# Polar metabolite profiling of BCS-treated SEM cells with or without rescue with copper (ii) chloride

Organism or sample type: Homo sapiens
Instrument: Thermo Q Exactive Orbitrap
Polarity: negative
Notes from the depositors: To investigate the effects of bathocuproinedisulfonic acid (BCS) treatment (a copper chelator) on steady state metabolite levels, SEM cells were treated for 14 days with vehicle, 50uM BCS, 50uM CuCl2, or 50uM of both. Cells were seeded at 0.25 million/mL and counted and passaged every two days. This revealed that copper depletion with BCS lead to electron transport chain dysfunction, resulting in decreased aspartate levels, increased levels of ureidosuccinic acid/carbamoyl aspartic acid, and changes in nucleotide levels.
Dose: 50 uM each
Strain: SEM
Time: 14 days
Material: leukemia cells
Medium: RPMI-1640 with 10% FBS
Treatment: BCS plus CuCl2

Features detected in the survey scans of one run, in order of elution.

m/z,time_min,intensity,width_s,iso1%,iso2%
415.052,7.13,1.5e6,7,20,-
150.002,7.13,1.5e6,10,-,-
205.035,7.13,1.4e6,7,-,-
359.062,7.13,1.0e6,13,18,-
199.025,7.13,9.7e5,15,-,-
289.056,7.13,8.9e5,10,-,-
247.046,7.13,8.2e5,14,-,-
359.986,7.13,7.5e5,7,16,-
245.030,7.13,6.6e5,10,-,-
299.041,7.13,5.5e5,6,-,-
73.029,7.13,5.4e5,12,-,-
782.951,7.13,5.3e5,7,-,-
221.067,7.13,5.3e5,8,-,-
175.025,7.13,5.3e5,16,-,-
301.056,7.13,5.2e5,10,-,-
137.024,7.13,4.9e5,13,-,-
155.046,7.13,4.8e5,10,-,-
71.014,7.13,4.8e5,10,-,-
215.056,7.13,4.4e5,10,-,-
125.024,7.13,4.3e5,13,-,-
167.035,7.13,4.3e5,10,-,-
153.019,7.13,4.0e5,7,-,-
229.083,7.13,4.0e5,8,-,-
369.064,7.13,3.7e5,6,-,-
315.072,7.13,3.7e5,8,-,-
139.040,7.13,3.4e5,13,-,-
321.046,7.13,3.4e5,7,-,-
291.072,7.13,3.1e5,8,-,-
273.025,7.13,3.1e5,8,-,-
331.012,7.13,3.1e5,6,-,-
516.995,7.13,2.8e5,6,-,-
171.066,7.13,2.8e5,19,-,-
343.012,7.13,2.7e5,3,-,-
534.993,7.13,2.7e5,7,-,-
98.025,7.13,2.7e5,21,-,-
233.067,7.13,2.4e5,6,-,-
130.039,7.13,2.3e5,7,-,-
123.045,7.13,2.3e5,10,-,-
324.065,7.13,2.2e5,6,-,-
141.019,7.13,2.1e5,19,-,-
350.994,7.13,1.8e5,6,-,-
353.052,7.13,1.7e5,6,-,-
435.079,7.13,1.7e5,7,-,-
405.068,7.13,1.6e5,14,-,-
355.067,7.13,1.6e5,6,-,-
333.064,7.13,1.5e5,4,-,-
471.078,7.13,1.5e5,4,-,-
411.036,7.13,1.4e5,3,-,-
267.051,7.13,1.4e5,7,-,-
327.072,7.13,1.3e5,6,-,-
520.962,7.13,1.1e5,6,-,-
381.970,7.15,8.0e5,7,23,-
403.052,7.15,7.6e5,6,-,-
629.018,7.15,3.3e5,6,-,-
235.046,7.15,3.0e5,9,-,-
437.034,7.15,1.9e5,7,-,-
323.040,7.15,1.8e5,10,-,-
369.009,7.15,1.4e5,9,-,-
357.046,7.15,1.4e5,10,-,-
528.009,7.15,1.4e5,7,-,-
228.051,7.15,1.2e5,7,-,-
615.024,7.15,1.1e5,4,-,-
191.020,7.15,1.8e6,13,-,-
259.046,7.15,1.8e6,21,14,-
152.996,7.15,9.5e5,9,-,-
263.997,7.15,8.2e5,8,-,-
153.056,7.15,6.4e5,9,-,-
187.025,7.15,6.0e5,13,-,-
135.045,7.15,4.9e5,9,-,-
505.059,7.15,4.8e5,5,21,-
285.025,7.15,3.6e5,5,-,-
311.041,7.15,3.2e5,12,-,-
433.063,7.15,2.6e5,10,-,-
321.018,7.15,2.5e5,10,-,-
501.089,7.15,2.3e5,6,-,-
472.019,7.15,2.2e5,7,-,-
167.994,7.15,2.2e5,9,-,-
341.052,7.15,2.0e5,18,-,-
387.058,7.15,1.9e5,19,-,-
345.047,7.15,1.7e5,10,-,-
265.057,7.15,1.7e5,22,-,-
308.990,7.15,1.6e5,9,-,-
250.145,7.15,1.4e5,4,-,-
254.997,7.15,1.2e5,9,-,-
489.090,7.15,1.0e5,3,-,-
368.010,7.17,5.1e5,21,-,-
274.016,7.17,2.1e5,6,-,-
343.067,7.17,1.8e5,15,-,-
429.068,7.17,1.0e5,9,-,-
323.062,7.18,1.4e6,9,-,-
316.739,7.18,8.4e5,3,-,-
257.030,7.18,4.9e5,13,-,-
271.046,7.18,4.4e5,11,-,-
318.737,7.18,3.6e5,7,-,-
151.026,7.18,3.5e5,7,-,-
338.015,7.18,2.8e5,46,-,-
658.991,7.18,2.8e5,5,23,-
556.982,7.18,2.6e5,9,51,-
361.022,7.18,2.5e5,8,-,-
109.029,7.18,2.3e5,9,-,-
263.018,7.18,2.3e5,9,-,-
216.997,7.18,2.0e5,6,-,-
237.004,7.18,1.5e5,7,-,-
97.029,7.18,1.5e5,7,-,-
294.994,7.18,1.4e5,6,-,-
473.094,7.18,1.1e5,3,-,-
361.042,7.18,1.1e5,5,-,-
387.821,7.20,5.0e5,9,-,-
319.067,7.20,2.8e5,15,-,-
637.010,7.20,2.1e5,9,-,-
394.896,7.20,1.1e5,16,-,-
327.960,7.20,7.3e5,8,13,-
220.179,7.20,3.9e5,47,-,-
389.819,7.20,2.6e5,9,-,-
283.046,7.20,2.2e5,13,-,-
309.083,7.20,2.2e5,8,-,-
252.486,7.20,1.9e5,12,-,-
215.067,7.20,1.8e5,13,-,-
577.059,7.20,1.8e5,8,-,-
548.967,7.20,1.6e5,5,-,-
586.992,7.20,1.4e5,17,-,-
297.474,7.20,1.3e5,12,-,-
258.062,7.22,1.6e5,13,-,-
143.035,7.23,2.8e5,12,-,-
369.003,7.23,2.7e5,16,-,-
253.035,7.23,2.6e5,12,-,-
372.971,7.23,1.5e5,9,-,-
139.005,7.23,1.4e5,9,-,-
211.025,7.23,1.2e5,6,-,-
274.481,7.24,5.2e5,12,-,-
391.089,7.24,3.3e5,16,-,-
298.003,7.25,1.2e6,16,16,-
296.476,7.25,1.1e6,8,20,-
219.051,7.25,6.7e5,18,-,-
215.020,7.25,4.9e5,15,-,-
331.068,7.25,4.4e5,19,15,-
122.025,7.25,2.6e5,44,-,-
157.051,7.25,2.6e5,15,-,-
113.024,7.25,2.5e5,18,-,-
237.487,7.25,2.5e5,9,-,-
171.041,7.25,2.4e5,15,-,-
240.051,7.25,1.8e5,7,-,-
701.027,7.25,1.6e5,9,-,-
203.056,7.25,1.6e5,12,-,-
154.015,7.25,1.4e5,15,-,-
279.072,7.25,1.2e5,10,-,-
321.083,7.25,1.1e5,4,-,-
319.987,7.25,1.1e5,9,-,-
295.046,7.27,2.5e5,9,-,-
627.950,7.27,1.1e5,41,-,-
303.036,7.27,1.2e6,15,-,-
183.000,7.27,8.5e5,32,-,-
139.999,7.27,5.0e5,9,-,-
460.900,7.27,3.5e5,31,21,-
163.062,7.27,2.3e5,15,-,-
243.023,7.27,2.1e5,9,-,-
255.062,7.27,2.0e5,9,-,-
157.014,7.27,1.4e5,7,-,-
233.982,7.27,1.3e5,6,-,-
241.217,7.27,1.2e5,52,-,-
173.046,7.27,1.2e5,9,-,-
455.968,7.27,1.2e5,9,-,-
487.003,7.27,1.2e5,6,-,-
228.997,7.27,1.2e5,8,-,-
120.070,7.30,1.8e6,12,-,-
458.903,7.30,7.2e5,28,-,-
195.030,7.30,4.2e5,15,-,-
337.022,7.30,3.1e5,25,-,-
355.001,7.30,1.6e5,14,-,-
159.030,7.30,1.6e5,12,-,-
169.087,7.30,1.5e5,13,-,-
398.967,7.30,1.4e5,6,-,-
187.061,7.30,1.3e5,6,-,-
198.954,7.30,1.2e5,13,-,-
137.941,7.30,1.2e5,9,-,-
245.039,7.32,9.3e5,15,18,-
372.994,7.32,1.1e5,34,-,-
87.045,7.32,4.6e5,64,-,-
135.945,7.32,3.0e5,98,-,-
130.087,7.32,2.2e5,40,-,-
185.155,7.32,2.1e5,15,-,-
185.082,7.32,1.8e5,16,-,-
304.039,7.32,1.6e5,18,-,-
180.990,7.32,1.6e5,10,-,-
752.976,7.32,1.5e5,9,-,-
226.036,7.32,1.4e5,12,-,-
315.036,7.32,1.3e5,30,-,-
151.061,7.35,5.3e5,15,-,-
163.113,7.35,2.2e5,52,-,-
158.127,7.35,1.7e5,12,-,-
136.040,7.35,1.4e5,6,-,-
232.063,7.37,1.2e5,19,-,-
337.012,7.37,1.6e6,55,-,-
106.023,7.37,1.6e6,13,-,-
253.002,7.37,1.3e6,6,7,-
208.993,7.37,9.3e5,18,-,-
265.074,7.37,6.1e5,9,4,-
131.015,7.37,3.3e5,12,-,-
297.009,7.37,2.7e5,10,-,-
230.986,7.37,2.6e5,7,-,-
375.075,7.37,2.5e5,10,-,-
81.046,7.37,2.3e5,13,-,-
288.917,7.37,2.1e5,33,-,-
291.025,7.37,2.1e5,13,-,-
264.077,7.37,1.9e5,6,-,-
144.030,7.37,1.9e5,10,-,-
267.028,7.37,1.9e5,16,-,-
125.991,7.37,1.8e5,6,-,-
201.113,7.37,1.5e5,12,-,-
159.066,7.37,1.2e5,12,-,-
80.965,7.40,8.0e5,56,-,-
105.023,7.40,2.7e5,10,-,-
105.048,7.40,2.0e5,10,-,-
444.972,7.40,1.4e5,43,-,-
166.054,7.42,2.1e6,46,-,-
241.021,7.42,2.1e6,9,-,-
196.979,7.42,1.9e6,6,-,-
261.981,7.42,1.9e6,3,-,-
321.985,7.42,1.8e6,3,-,-
232.974,7.42,1.7e6,6,-,-
189.021,7.42,1.6e6,6,-,-
275.996,7.42,1.6e6,4,-,-
231.990,7.42,1.5e6,3,-,-
98.743,7.42,1.5e6,6,-,-
150.002,7.42,1.4e6,6,-,-
164.989,7.42,1.4e6,21,-,-
812.923,7.42,1.2e6,6,-,-
277.037,7.42,1.2e6,6,-,-
233.981,7.42,1.2e6,4,-,-
151.981,7.42,1.1e6,6,-,-
168.984,7.42,1.0e6,6,-,-
398.957,7.42,1.0e6,4,-,-
261.042,7.42,9.8e5,3,-,-
146.046,7.42,9.6e5,4,-,-
154.963,7.42,9.4e5,6,-,-
355.048,7.42,9.0e5,4,-,-
416.947,7.42,8.8e5,17,23,-
419.064,7.42,8.4e5,3,-,-
187.098,7.42,8.1e5,21,-,-
185.969,7.42,6.3e5,6,-,-
566.967,7.42,5.2e5,12,-,-
108.004,7.42,4.3e5,6,-,-
246.023,7.42,4.2e5,4,-,-
106.996,7.42,4.2e5,10,-,-
288.975,7.42,3.7e5,3,-,-
107.023,7.42,3.6e5,10,-,-
305.033,7.42,3.4e5,7,-,-
349.014,7.42,3.0e5,4,-,-
237.124,7.42,2.9e5,34,-,-
291.053,7.42,2.6e5,6,-,-
105.024,7.42,2.5e5,6,-,-
379.978,7.42,2.5e5,4,-,-
343.967,7.42,2.5e5,4,-,-
418.067,7.42,2.2e5,4,-,-
534.993,7.42,2.2e5,4,-,-
386.973,7.42,2.2e5,6,-,-
278.998,7.42,2.2e5,6,-,-
279.053,7.42,2.1e5,12,-,-
207.023,7.42,2.1e5,49,-,-
338.958,7.42,2.1e5,6,-,-
137.105,7.42,2.1e5,6,-,-
100.986,7.42,2.0e5,36,-,-
417.048,7.42,1.9e5,4,-,-
277.944,7.42,1.8e5,26,-,-
303.053,7.42,1.8e5,13,-,-
104.991,7.42,1.7e5,9,-,-
432.921,7.42,1.7e5,4,-,-
303.045,7.42,1.7e5,27,-,-
331.049,7.42,1.6e5,4,-,-
151.051,7.42,1.5e5,16,-,-
606.054,7.42,1.5e5,12,-,-
292.965,7.42,1.5e5,3,-,-
169.098,7.42,1.4e5,46,-,-
198.986,7.42,1.4e5,7,-,-
116.035,7.42,1.3e5,12,-,-
118.005,7.42,1.3e5,34,-,-
232.051,7.45,1.9e6,13,-,-
227.020,7.45,5.1e5,13,-,-
286.970,7.45,4.8e5,21,-,-
272.041,7.45,4.0e5,14,-,-
185.112,7.45,3.0e5,55,-,-
330.980,7.45,2.9e5,15,-,-
223.009,7.45,1.4e5,18,-,-
285.974,7.45,1.2e5,19,-,-
226.018,7.45,1.0e5,18,-,-
149.046,7.47,4.0e5,21,-,-
214.036,7.47,3.3e5,19,-,-
304.981,7.47,3.2e5,19,-,-
207.997,7.47,2.0e5,12,-,-
301.069,7.47,2.0e5,16,-,-
177.041,7.47,1.9e5,22,-,-
223.028,7.47,1.5e5,9,-,-
284.268,7.47,1.5e5,58,-,-
112.985,7.47,1.2e5,6,-,-
235.170,7.49,1.6e5,53,-,-
278.069,7.49,1.2e5,10,-,-
183.030,7.50,1.4e5,36,-,-
105.048,7.50,1.2e5,7,-,-
337.022,7.52,2.4e5,34,-,-
98.025,7.52,1.6e5,36,-,-
129.008,7.52,1.5e5,13,-,-
251.041,7.52,1.2e5,19,-,-
220.147,7.52,1.1e5,15,-,-
137.941,7.52,1.1e5,30,-,-
625.952,7.54,5.8e5,39,-,-
380.987,7.54,5.2e5,3,-,-
228.013,7.54,3.4e5,3,-,-
395.175,7.54,1.9e5,9,-,-
269.040,7.54,1.9e5,3,-,-
395.035,7.54,1.7e5,40,-,-
394.897,7.54,1.4e5,39,-,-
124.023,7.55,5.1e5,58,-,-
76.970,7.55,4.8e5,56,-,-
202.049,7.55,1.6e5,10,-,-
180.989,7.55,1.5e5,36,-,-
143.035,7.55,1.3e5,21,-,-
185.118,7.55,1.2e5,30,-,-
335.038,7.55,1.2e5,18,-,-
155.046,7.55,1.2e5,9,-,-
449.030,7.55,1.1e5,6,-,-
189.091,7.57,3.8e5,13,-,-
142.015,7.57,3.1e5,30,-,-
205.160,7.57,2.2e5,49,-,-
153.019,7.57,2.0e5,24,-,-
145.051,7.57,1.8e5,49,-,-
158.127,7.57,1.8e5,36,-,-
626.955,7.57,1.6e5,40,-,-
228.051,7.57,1.2e5,6,-,-
177.092,7.57,1.2e5,21,-,-
215.020,7.59,9.3e5,21,-,-
345.083,7.59,3.8e5,18,27,-
171.103,7.59,3.5e5,42,-,-
212.076,7.59,2.7e5,16,-,-
221.030,7.59,1.4e5,12,-,-
186.041,7.59,1.3e5,16,-,-
74.991,7.59,1.3e5,34,-,-
140.035,7.59,1.1e5,10,-,-
304.048,7.59,1.1e5,13,-,-
103.040,7.59,1.1e5,12,-,-
235.046,7.62,6.6e5,19,11,-
162.041,7.62,5.0e5,25,-,-
187.073,7.62,3.9e5,12,-,-
355.067,7.62,2.2e5,12,-,-
139.051,7.62,2.2e5,16,-,-
313.020,7.62,2.1e5,10,-,-
752.977,7.62,1.7e5,24,-,-
160.025,7.62,1.5e5,22,-,-
394.753,7.62,1.4e5,7,-,-
459.906,7.62,1.2e5,28,-,-
204.088,7.62,1.1e5,12,-,-
127.076,7.62,1.1e5,27,-,-
199.991,7.62,1.1e5,7,-,-
356.999,7.64,3.1e5,34,-,-
387.058,7.64,2.7e5,22,-,-
135.971,7.64,2.6e5,40,-,-
223.029,7.64,2.1e5,7,-,-
193.072,7.64,1.9e5,12,-,-
185.082,7.64,1.7e5,33,-,-
189.041,7.64,1.4e5,24,-,-
127.040,7.64,1.3e5,28,-,-
163.062,7.64,1.2e5,21,-,-
314.061,7.64,1.1e5,9,-,-
250.145,7.64,1.1e5,19,-,-
784.155,7.67,3.4e5,10,30,-
141.019,7.67,2.0e5,18,-,-
258.921,7.67,1.7e5,21,-,-
173.082,7.67,1.5e5,28,-,-
169.051,7.67,1.3e5,19,-,-
357.083,7.67,1.3e5,24,-,-
460.961,7.67,1.2e5,34,-,-
323.062,7.69,1.1e6,22,13,-
317.052,7.69,7.6e5,18,12,-
313.057,7.69,7.1e5,13,-,-
172.958,7.69,5.9e5,31,-,-
93.034,7.69,2.8e5,53,-,-
144.030,7.69,2.7e5,33,-,-
249.042,7.69,1.9e5,30,-,-
198.954,7.69,1.7e5,28,-,-
395.000,7.69,1.4e5,13,-,-
154.015,7.69,1.4e5,34,-,-
377.073,7.69,1.3e5,27,-,-
110.025,7.69,1.3e5,25,-,-
211.025,7.69,1.2e5,24,-,-
185.057,7.72,5.9e5,19,-,-
165.019,7.72,5.6e5,56,-,-
215.067,7.72,2.5e5,19,-,-
151.996,7.72,1.7e5,12,-,-
239.060,7.72,1.7e5,15,-,-
294.010,7.72,1.4e5,19,-,-
261.149,7.72,1.2e5,43,-,-
102.020,7.72,1.1e5,21,-,-
371.987,7.74,1.7e5,15,-,-
334.995,7.74,1.4e5,22,-,-
146.025,7.74,1.3e5,31,-,-
169.850,7.74,1.2e5,7,-,-
301.998,7.74,1.2e5,15,-,-
183.103,7.74,1.1e5,12,-,-
339.835,7.76,2.2e5,9,-,-
145.014,7.77,3.5e5,19,-,-
316.981,7.77,2.4e5,16,-,-
